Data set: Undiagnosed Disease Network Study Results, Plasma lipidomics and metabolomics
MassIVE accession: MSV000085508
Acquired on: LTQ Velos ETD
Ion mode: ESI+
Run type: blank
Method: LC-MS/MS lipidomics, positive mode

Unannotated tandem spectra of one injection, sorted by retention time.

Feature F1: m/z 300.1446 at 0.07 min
146.152   20
158.113   11
212.241   11
219.086   11
240.186   51
255.156   22
264.147   13
271.105   11
282.281   100
283.214   85

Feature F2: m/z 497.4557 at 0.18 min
110.966   18
129.043   20
297.135   100
311.207   87
315.250   29
329.249   28
411.874   10
414.878   23
437.094   9
479.134   12

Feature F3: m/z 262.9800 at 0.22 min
105.045   16
132.157   100
181.077   15
203.186   5
205.130   5
222.936   5
245.159   58
246.140   5

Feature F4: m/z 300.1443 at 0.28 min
156.201   7
163.197   7
168.104   10
200.120   10
241.119   14
242.040   23
254.231   9
258.249   7
282.251   92
283.176   100

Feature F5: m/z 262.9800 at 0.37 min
105.021   29
132.108   100
146.120   5
149.183   4
180.973   7
191.015   4
205.139   10
244.299   5
245.260   40

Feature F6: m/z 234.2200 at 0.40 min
128.953   21
234.222   100

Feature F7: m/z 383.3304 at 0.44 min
247.303   14
285.048   12
300.915   17
301.977   10
321.320   12
322.858   16
325.023   15
339.217   18
365.273   100
366.214   14

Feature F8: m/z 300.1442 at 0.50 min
164.106   12
188.158   14
202.031   14
240.294   27
241.221   19
242.215   13
259.167   12
268.222   11
282.137   100
283.247   78

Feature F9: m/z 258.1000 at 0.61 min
99.128   6
142.103   7
143.156   6
171.111   6
173.177   7
217.133   6
218.094   6
222.940   8
240.305   100
241.214   15

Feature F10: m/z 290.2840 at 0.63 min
128.940   12
169.144   14
205.141   19
226.991   10
230.276   10
245.040   7
248.268   14
249.149   7
272.291   42
273.213   100

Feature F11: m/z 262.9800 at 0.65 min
104.965   47
146.130   15
151.200   11
163.170   13
176.138   10
203.066   12
205.050   11
219.093   20
220.979   33
245.264   100

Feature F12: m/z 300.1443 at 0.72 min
161.085   15
231.233   10
237.995   9
239.919   45
241.162   14
242.105   17
255.927   28
259.040   18
282.245   100
283.277   69

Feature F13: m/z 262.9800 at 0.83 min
105.030   34
129.104   7
132.090   100
133.076   6
137.176   7
158.082   6
181.134   6
203.068   6
222.086   6
245.257   45

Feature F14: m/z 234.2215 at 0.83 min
128.953   20
234.222   100

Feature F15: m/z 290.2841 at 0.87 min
129.077   13
186.168   13
205.086   21
219.179   12
227.226   23
232.251   17
237.174   8
263.161   21
272.120   55
273.191   100

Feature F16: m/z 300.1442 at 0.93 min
152.126   6
170.923   6
212.182   10
214.149   8
230.015   11
231.971   9
242.078   19
258.728   31
282.308   100
283.224   81

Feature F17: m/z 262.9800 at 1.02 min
105.031   29
129.073   14
132.153   100
179.198   5
180.063   4
193.249   7
205.032   11
206.207   9
221.942   9
245.161   60

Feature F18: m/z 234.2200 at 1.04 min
128.954   21
234.222   100

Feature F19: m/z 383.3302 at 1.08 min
243.299   18
247.166   20
253.223   15
285.098   22
297.849   14
299.030   26
322.942   32
347.288   14
365.228   100
366.310   29

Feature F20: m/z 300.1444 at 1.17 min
166.074   6
216.245   10
240.139   6
241.065   13
255.830   20
258.712   13
260.109   15
263.943   7
282.265   100
283.205   87

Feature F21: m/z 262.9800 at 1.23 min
105.024   30
132.115   100
181.044   9
205.017   13
212.189   5
222.036   4
245.278   60

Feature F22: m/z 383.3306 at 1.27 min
163.139   9
273.286   7
285.159   8
298.146   8
298.869   8
300.952   10
323.002   11
325.334   14
339.261   8
365.350   100

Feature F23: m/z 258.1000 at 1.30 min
151.087   18
186.905   18
198.158   11
203.253   11
214.192   29
216.267   17
228.282   11
238.904   19
240.208   100
241.216   71

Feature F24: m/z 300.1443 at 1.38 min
139.053   9
156.059   13
192.125   15
218.188   11
222.042   10
232.235   9
241.080   13
255.227   22
282.228   98
283.253   100

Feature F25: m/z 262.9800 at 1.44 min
104.968   20
132.101   100
135.162   5
149.043   11
161.150   5
175.192   8
181.075   9
200.156   6
203.066   11
245.168   46

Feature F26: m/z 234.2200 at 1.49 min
128.953   22
234.222   100

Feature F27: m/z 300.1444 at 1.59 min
88.107   7
198.017   8
199.162   8
217.961   15
225.277   10
243.069   18
259.283   27
263.990   17
282.213   100
283.169   56

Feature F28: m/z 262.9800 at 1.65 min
105.027   24
132.062   100
137.167   6
181.059   13
191.100   7
205.106   8
217.032   6
221.086   5
235.154   9
245.145   37

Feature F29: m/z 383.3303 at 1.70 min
157.179   13
271.294   16
295.230   14
300.983   15
309.206   13
323.062   19
325.304   17
339.048   21
365.386   100
366.326   31

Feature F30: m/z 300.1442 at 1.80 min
132.923   5
230.143   9
238.238   6
240.023   15
242.115   5
256.137   15
258.013   8
259.149   14
282.150   100
283.097   75

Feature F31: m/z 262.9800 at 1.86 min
105.047   23
132.114   100
146.166   5
181.009   4
205.241   8
217.171   8
227.095   7
245.245   32
246.022   8

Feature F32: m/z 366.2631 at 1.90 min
193.141   14
265.222   12
279.249   72
281.138   20
285.099   13
307.128   27
322.990   20
331.335   40
348.091   68
349.384   100

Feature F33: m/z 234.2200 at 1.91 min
128.954   24
234.222   100

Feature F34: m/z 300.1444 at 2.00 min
195.029   6
199.017   13
226.050   5
238.939   11
240.039   9
241.106   9
254.226   8
265.251   9
282.322   100
283.183   67

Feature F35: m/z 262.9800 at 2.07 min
105.033   26
129.101   4
132.142   100
137.091   5
153.154   5
205.066   5
217.200   5
221.105   8
222.089   7
245.223   37

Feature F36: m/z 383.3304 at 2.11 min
163.196   23
239.295   26
247.275   38
278.950   14
301.067   19
322.924   26
324.072   19
325.188   29
341.312   16
365.324   100

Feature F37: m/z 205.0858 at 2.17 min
164.920   100
205.087   14

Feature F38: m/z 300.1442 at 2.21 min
172.152   8
180.860   13
240.851   19
256.311   7
257.851   22
258.965   30
264.228   16
276.806   13
282.237   52
283.116   100

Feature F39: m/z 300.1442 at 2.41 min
168.075   9
198.974   8
213.132   17
228.003   8
240.190   12
254.133   14
264.109   24
272.272   12
282.353   100
283.235   80

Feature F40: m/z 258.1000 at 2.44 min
128.127   10
142.147   21
173.192   9
198.156   13
214.167   8
224.094   9
226.207   9
239.115   9
240.173   100
241.139   64

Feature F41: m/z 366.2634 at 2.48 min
110.033   9
268.323   13
279.187   77
282.176   10
286.290   10
306.294   11
331.283   34
348.294   76
349.382   100
350.148   9

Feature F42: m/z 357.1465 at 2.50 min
217.155   37
245.178   29
265.310   31
275.163   20
284.119   21
296.805   37
313.133   20
339.135   100
340.028   20
341.114   24

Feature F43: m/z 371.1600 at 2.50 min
128.953   9
133.086   2
234.917   1
268.263   8
274.911   2
288.993   1
347.110   1
348.150   1
348.350   1
371.162   100

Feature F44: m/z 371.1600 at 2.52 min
128.991   22
259.150   42
268.263   100
283.312   29
286.995   35
288.808   21
311.191   29
313.254   44
353.171   35
355.259   28

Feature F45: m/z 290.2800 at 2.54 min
169.089   9
185.040   10
227.191   16
230.100   16
231.038   15
232.096   17
248.002   12
254.287   13
255.171   14
273.137   100

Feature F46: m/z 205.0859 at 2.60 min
99.098   9
148.955   100
163.116   13
177.166   8
187.218   18

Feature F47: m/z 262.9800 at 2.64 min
105.024   39
113.030   7
128.987   13
132.089   100
151.145   10
164.974   5
181.008   18
193.119   9
204.773   7
245.129   99

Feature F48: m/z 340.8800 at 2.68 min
128.954   100
234.918   33
340.882   16

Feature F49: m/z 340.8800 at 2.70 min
133.053   34
135.903   55
249.278   28
252.314   31
267.266   32
296.259   49
297.105   41
298.798   26
314.950   39
322.339   100

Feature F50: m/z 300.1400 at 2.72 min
157.091   5
239.172   7
247.254   13
268.204   19
282.296   79
283.222   100

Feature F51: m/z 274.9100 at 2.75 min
128.996   76
160.950   16
174.995   21
197.227   15
218.897   14
231.181   20
233.219   31
239.184   23
248.074   27
257.318   100

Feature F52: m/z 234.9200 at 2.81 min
128.953   100

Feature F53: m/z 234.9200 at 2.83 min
81.017   7
113.117   9
123.073   5
129.123   27
137.180   9
159.198   5
175.181   20
193.130   15
207.175   27
217.192   100

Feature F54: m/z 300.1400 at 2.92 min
119.132   10
159.044   12
226.074   15
241.151   25
254.254   12
256.131   27
258.222   9
270.224   14
282.293   89
283.154   100

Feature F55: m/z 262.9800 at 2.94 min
105.060   34
149.078   10
181.019   7
189.174   8
192.179   9
205.054   15
217.278   21
221.007   11
227.102   6
245.196   100

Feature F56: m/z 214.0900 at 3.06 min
88.034   14
123.089   6
140.018   9
150.187   19
154.096   16
168.057   6
179.071   11
182.029   29
187.104   11
196.192   100

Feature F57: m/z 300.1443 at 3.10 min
143.136   6
203.151   7
204.105   6
215.220   9
216.131   14
256.273   5
257.291   5
258.256   11
282.295   32
283.168   100

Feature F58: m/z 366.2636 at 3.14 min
264.193   18
279.146   60
282.341   21
306.130   22
307.188   21
322.240   18
324.088   23
331.362   49
348.176   29
349.339   100

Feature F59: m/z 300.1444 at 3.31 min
184.073   18
194.169   17
197.140   34
222.274   18
227.902   25
239.908   22
257.931   16
264.110   25
282.167   91
283.148   100

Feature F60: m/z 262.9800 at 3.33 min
95.081   8
105.045   37
119.110   10
132.095   100
146.171   15
181.156   11
203.033   15
205.038   11
207.220   8
227.281   8
